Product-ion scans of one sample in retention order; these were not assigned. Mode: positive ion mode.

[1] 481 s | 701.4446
mass/charge  I(rel)
184.0728     175
699.4723     597
701.4436     1000

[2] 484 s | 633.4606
mass/charge  I(rel)
133.0850     21
283.2678     53
307.2629     29
519.2580     27
630.4255     41
631.0126     26
631.4211     110
633.4610     1000

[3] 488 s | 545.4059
mass/charge  I(rel)
543.3849     123
545.4011     1000

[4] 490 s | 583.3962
mass/charge  I(rel)
140.0659     9
547.3527     11
580.3836     9
583.3965     1000

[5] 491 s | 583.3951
mass/charge  I(rel)
287.1477     8
558.0223     8
580.3795     9
580.8946     8
583.3953     1000

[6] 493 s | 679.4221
mass/charge  I(rel)
184.0727     68
337.1033     34
365.1366     86
675.8872     39
676.3903     28
676.4399     24
677.3636     24
677.4462     44
679.4221     1000

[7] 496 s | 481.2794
mass/charge  I(rel)
425.2154     118
479.3466     40
481.2802     1000

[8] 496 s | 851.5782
mass/charge  I(rel)
601.3208     15
603.3118     12
849.4552     11
849.5674     12
851.5775     1000

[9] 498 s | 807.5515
mass/charge  I(rel)
601.3124     17
602.3195     8
805.5604     6
807.5522     1000

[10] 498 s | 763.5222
mass/charge  I(rel)
760.4889     5
761.4910     6
763.5237     1000

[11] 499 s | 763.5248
mass/charge  I(rel)
337.1003     6
760.9857     6
761.5390     5
763.5242     1000

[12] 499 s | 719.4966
mass/charge  I(rel)
719.4963     1000
719.7765     26

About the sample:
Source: Homo sapiens
Mass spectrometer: maXis
Study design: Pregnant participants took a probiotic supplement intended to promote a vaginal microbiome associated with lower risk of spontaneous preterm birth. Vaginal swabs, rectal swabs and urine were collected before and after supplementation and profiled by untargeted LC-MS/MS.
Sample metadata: treatment: before probiotic supplement; clinical group: pregnant; method: C18 RP-UHPLC, positive, Bruker maXis Impact; material: vaginal swab
Dataset: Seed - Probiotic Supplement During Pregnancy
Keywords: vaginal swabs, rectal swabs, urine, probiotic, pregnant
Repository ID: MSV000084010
